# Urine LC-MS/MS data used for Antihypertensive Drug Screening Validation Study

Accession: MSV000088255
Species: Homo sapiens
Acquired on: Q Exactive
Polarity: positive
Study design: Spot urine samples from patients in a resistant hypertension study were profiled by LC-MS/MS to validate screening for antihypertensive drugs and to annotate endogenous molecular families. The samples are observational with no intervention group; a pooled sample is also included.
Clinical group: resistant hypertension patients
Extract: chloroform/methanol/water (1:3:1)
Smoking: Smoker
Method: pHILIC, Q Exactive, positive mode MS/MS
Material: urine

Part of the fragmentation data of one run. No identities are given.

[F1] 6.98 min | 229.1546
58.065:13 | 60.081:4 | 70.065:69 | 84.081:89 | 96.081:12 | 115.040:4 | 134.157:3 | 142.086:27 | 151.038:4 | 229.158:100.

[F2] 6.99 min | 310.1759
56.050:5 | 83.060:7 | 84.044:69 | 91.054:43 | 129.065:15 | 130.050:100 | 136.076:14 | 147.077:10 | 247.106:5 | 248.090:6 | 265.120:14.

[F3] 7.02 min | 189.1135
66.034:42 | 107.061:100 | 148.087:40 | 189.113:84.

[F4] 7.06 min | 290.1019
74.096:3 | 115.054:100 | 125.071:3 | 143.049:22 | 171.044:12 | 181.097:4 | 201.056:92.

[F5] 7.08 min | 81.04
53.998:41 | 54.034:100.

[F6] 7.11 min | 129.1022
53.043:6 | 56.050:10 | 69.070:80 | 70.065:7 | 83.061:33 | 86.097:100 | 88.075:30 | 95.859:6 | 112.076:96 | 129.101:96.

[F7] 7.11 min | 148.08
64.928:67 | 103.055:4 | 105.057:9 | 120.080:4 | 123.965:35 | 124.967:24 | 133.052:100.

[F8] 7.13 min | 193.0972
59.049:22 | 65.039:20 | 80.049:13 | 92.050:8 | 93.034:4 | 110.060:69 | 111.044:14 | 134.060:5 | 152.071:100 | 193.097:18.

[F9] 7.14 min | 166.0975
83.060:11 | 97.010:4 | 100.075:4 | 124.087:100 | 125.070:5 | 133.052:38 | 166.097:16.

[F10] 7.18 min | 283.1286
56.050:6 | 57.034:3 | 67.054:3 | 79.054:5 | 81.070:4 | 83.060:7 | 84.044:49 | 84.081:4 | 91.054:4 | 94.042:8 | 100.075:5 | 109.064:100 | 110.072:4 | 129.065:8 | 130.050:44 | 137.059:36 | 147.076:6 | 154.087:12.

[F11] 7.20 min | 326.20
57.034:4 | 60.081:4 | 81.034:4 | 85.029:100 | 109.029:4 | 165.091:31 | 183.101:39 | 267.121:26 | 326.197:34.

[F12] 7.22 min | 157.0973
53.039:4 | 55.018:4 | 70.029:5 | 70.065:4 | 71.049:6 | 80.049:28 | 82.029:5 | 82.065:30 | 96.044:4 | 98.060:3 | 99.055:4 | 100.039:23 | 108.044:57 | 111.055:6 | 115.087:3 | 125.071:100 | 157.096:4.

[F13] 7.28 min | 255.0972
53.039:11 | 56.050:7 | 81.034:49 | 83.061:4 | 84.044:100 | 84.081:6 | 109.029:40 | 126.055:13 | 129.065:4 | 130.050:82 | 141.054:7 | 147.077:4 | 238.070:3.

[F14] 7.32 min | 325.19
62.929:34 | 64.928:18 | 79.054:7 | 81.070:4 | 160.076:6 | 171.869:5 | 172.075:4 | 187.883:55 | 189.880:100 | 210.900:6 | 212.898:9 | 260.804:4 | 278.813:95 | 301.832:39 | 325.188:52.

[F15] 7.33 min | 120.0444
65.039:66 | 92.050:100 | 120.044:76.

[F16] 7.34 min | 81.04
53.998:41 | 54.034:100.

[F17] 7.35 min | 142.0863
55.055:15 | 56.050:13 | 57.057:5 | 58.065:10 | 68.050:66 | 69.070:21 | 72.081:85 | 81.034:5 | 82.065:5 | 96.081:97 | 100.075:63 | 114.055:4 | 114.103:14 | 124.076:5 | 142.087:100.

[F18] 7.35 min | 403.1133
103.055:5 | 154.065:44 | 179.061:3 | 181.076:34 | 199.086:79 | 227.081:100.

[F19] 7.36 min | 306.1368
55.018:84 | 55.055:64 | 56.050:20 | 58.995:31 | 69.070:14 | 74.006:14 | 76.022:100 | 79.054:7 | 81.070:19 | 83.086:12 | 84.044:25 | 85.029:20 | 88.039:6 | 91.054:29 | 97.101:23 | 118.032:74 | 125.096:94 | 130.032:20 | 130.050:21 | 146.027:60 | 200.110:49 | 224.112:13 | 242.122:15 | 246.116:7 | 247.100:14 | 260.131:16 | 264.124:10 | 279.043:6.

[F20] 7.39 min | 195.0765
65.039:17 | 92.050:33 | 120.044:100.

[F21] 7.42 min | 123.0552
54.034:20 | 55.018:3 | 68.050:9 | 82.029:2 | 95.060:37 | 96.044:7 | 119.914:2 | 123.055:100.

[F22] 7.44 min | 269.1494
58.065:5 | 67.054:4 | 72.045:8 | 81.034:7 | 81.045:3 | 84.081:9 | 100.076:100 | 122.070:3 | 134.060:6 | 152.071:5 | 164.106:3 | 169.133:44 | 227.140:4 | 269.150:47.

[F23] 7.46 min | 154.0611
52.018:3 | 68.013:59 | 69.045:7 | 80.049:2 | 95.024:59 | 95.061:10 | 98.060:5 | 108.044:4 | 110.060:2 | 110.071:4 | 112.050:12 | 113.024:2 | 126.056:4 | 126.091:5 | 136.050:46 | 154.061:100.

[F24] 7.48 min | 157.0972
55.018:14 | 55.054:5 | 56.050:16 | 57.034:5 | 70.065:13 | 71.049:5 | 82.053:3 | 83.060:16 | 84.045:7 | 94.065:4 | 98.060:17 | 109.076:8 | 111.092:100 | 116.071:91 | 157.096:43.

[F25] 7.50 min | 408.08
115.054:4 | 126.046:12 | 139.055:19 | 140.049:5 | 140.062:6 | 149.016:6 | 152.062:10 | 161.015:4 | 166.065:12 | 167.072:23 | 168.058:7 | 173.015:5 | 175.030:10 | 189.009:5 | 194.060:4 | 200.027:5 | 222.055:3 | 227.059:4 | 228.022:5 | 229.028:6 | 230.037:62 | 258.031:100 | 286.028:77 | 304.037:91 | 332.071:9 | 362.041:19 | 408.084:21.

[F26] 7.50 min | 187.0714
54.034:4 | 62.929:11 | 68.050:4 | 69.033:4 | 81.045:9 | 84.044:8 | 86.060:18 | 95.013:30 | 95.060:49 | 96.068:50 | 97.076:43 | 98.060:3 | 121.965:8 | 123.055:40 | 124.040:4 | 125.071:47 | 128.070:4 | 129.995:10 | 141.066:100 | 169.060:58 | 170.044:8 | 187.072:86.

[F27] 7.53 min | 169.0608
54.034:7 | 81.045:4 | 84.045:3 | 95.060:19 | 96.068:9 | 97.076:17 | 123.055:100 | 125.071:18 | 169.060:16.

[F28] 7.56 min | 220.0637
56.050:48 | 81.057:5 | 84.044:64 | 88.039:100 | 112.040:6 | 114.037:3 | 130.050:98 | 178.054:3 | 187.883:5.

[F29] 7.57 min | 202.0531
70.065:4 | 70.995:11 | 81.057:6 | 81.070:3 | 85.011:7 | 97.010:6 | 100.075:5 | 101.079:5 | 102.091:4 | 114.037:4 | 126.026:4 | 138.037:16 | 139.045:46 | 184.042:100 | 184.097:5 | 185.065:7 | 202.052:10.

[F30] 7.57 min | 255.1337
53.039:9 | 56.050:17 | 67.054:14 | 70.065:5 | 79.054:17 | 80.050:14 | 81.034:15 | 81.070:19 | 84.044:88 | 84.081:100 | 96.044:6 | 101.071:19 | 103.059:4 | 109.029:5 | 109.064:29 | 122.097:5 | 126.055:5 | 129.065:6 | 130.050:21 | 130.087:7 | 141.054:6 | 146.060:6 | 150.091:83 | 167.117:12 | 174.055:5 | 209.128:8 | 213.125:46 | 255.134:96.

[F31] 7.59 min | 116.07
55.018:41 | 55.055:13 | 56.930:2 | 57.034:5 | 65.025:2 | 70.065:38 | 71.049:20 | 72.044:3 | 72.081:4 | 74.034:2 | 81.034:2 | 84.962:2 | 94.877:2 | 98.060:48 | 99.044:3 | 116.071:100.

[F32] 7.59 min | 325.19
62.929:35 | 64.928:20 | 79.054:3 | 160.076:4 | 171.869:5 | 187.883:53 | 189.880:100 | 210.900:6 | 212.898:9 | 260.801:4 | 278.813:89 | 301.832:39 | 325.188:30.

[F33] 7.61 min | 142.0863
56.050:6 | 68.050:77 | 82.065:3 | 86.060:3 | 96.081:64 | 100.076:14 | 114.055:4 | 142.087:100.

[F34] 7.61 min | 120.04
65.039:64 | 92.050:100.

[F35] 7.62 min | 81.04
53.998:46 | 54.034:100.

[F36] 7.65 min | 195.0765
65.039:17 | 92.050:33 | 120.044:100 | 154.061:5.

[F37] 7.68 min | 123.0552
54.034:26 | 55.018:3 | 68.050:9 | 82.029:2 | 95.060:36 | 96.044:8 | 114.996:1 | 123.055:100.

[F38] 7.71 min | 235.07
58.995:14 | 62.929:50 | 76.022:32 | 105.001:6 | 118.032:4 | 122.027:60 | 164.037:45 | 169.874:4 | 187.883:100 | 188.887:21 | 210.899:28 | 211.902:31.

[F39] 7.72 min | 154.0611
52.018:2 | 68.013:49 | 69.045:7 | 95.024:63 | 110.072:3 | 112.050:41 | 136.050:43 | 154.061:100.

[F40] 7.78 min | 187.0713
54.034:3 | 56.050:4 | 68.050:4 | 81.045:7 | 84.045:6 | 86.060:27 | 95.060:44 | 96.068:44 | 97.076:45 | 98.060:4 | 123.055:33 | 125.071:41 | 141.066:100 | 142.087:4 | 169.060:53 | 187.072:71.

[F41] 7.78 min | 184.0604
51.023:12 | 69.034:11 | 79.018:50 | 96.044:22 | 97.029:25 | 114.067:8 | 125.023:100 | 184.061:52.

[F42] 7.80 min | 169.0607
54.034:8 | 68.050:5 | 81.045:7 | 84.044:5 | 95.060:20 | 96.068:15 | 97.076:27 | 123.055:100 | 125.071:28 | 169.060:21.

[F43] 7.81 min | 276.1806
60.081:6 | 73.065:100 | 84.080:17 | 85.028:13 | 126.092:8 | 145.049:4 | 164.038:4 | 185.082:4 | 276.182:50.

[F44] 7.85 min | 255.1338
56.050:8 | 67.054:7 | 82.065:13 | 84.044:6 | 84.081:100 | 91.054:4 | 122.096:4 | 126.092:7 | 132.081:9 | 150.091:51 | 167.118:22 | 209.127:20 | 213.125:29 | 237.123:9 | 255.134:45.

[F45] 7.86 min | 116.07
55.018:24 | 55.054:18 | 70.065:38 | 72.045:13 | 72.081:4 | 98.060:100 | 116.071:88.

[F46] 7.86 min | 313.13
84.044:3 | 94.065:4 | 96.044:35 | 108.044:4 | 112.022:9 | 121.010:20 | 130.050:5 | 133.052:12 | 138.037:5 | 140.016:100 | 149.006:23 | 162.022:3 | 166.032:59 | 182.027:15 | 184.043:3 | 194.027:4 | 208.042:77 | 225.070:9 | 253.064:4 | 254.049:5 | 271.074:19 | 295.074:4.

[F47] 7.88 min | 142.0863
56.050:7 | 68.050:77 | 96.081:64 | 100.076:30 | 114.055:5 | 142.087:100.

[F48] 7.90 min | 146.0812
62.929:4 | 69.033:5 | 72.045:9 | 86.060:100 | 87.044:7 | 100.039:9 | 100.075:11 | 128.071:30.

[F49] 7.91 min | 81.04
53.998:38 | 54.034:100.

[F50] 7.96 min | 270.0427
68.050:4 | 80.049:7 | 96.044:43 | 108.044:10 | 109.053:18 | 110.060:17 | 112.022:16 | 140.016:100 | 154.032:15 | 166.033:4 | 182.027:51 | 190.049:7 | 192.012:6 | 196.041:5 | 208.044:8 | 210.022:4 | 224.039:5 | 252.032:4 | 270.043:7.

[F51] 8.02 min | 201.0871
51.023:4 | 56.050:6 | 68.050:3 | 69.033:7 | 79.018:32 | 96.044:14 | 97.028:18 | 100.075:72 | 125.024:73 | 184.061:100.
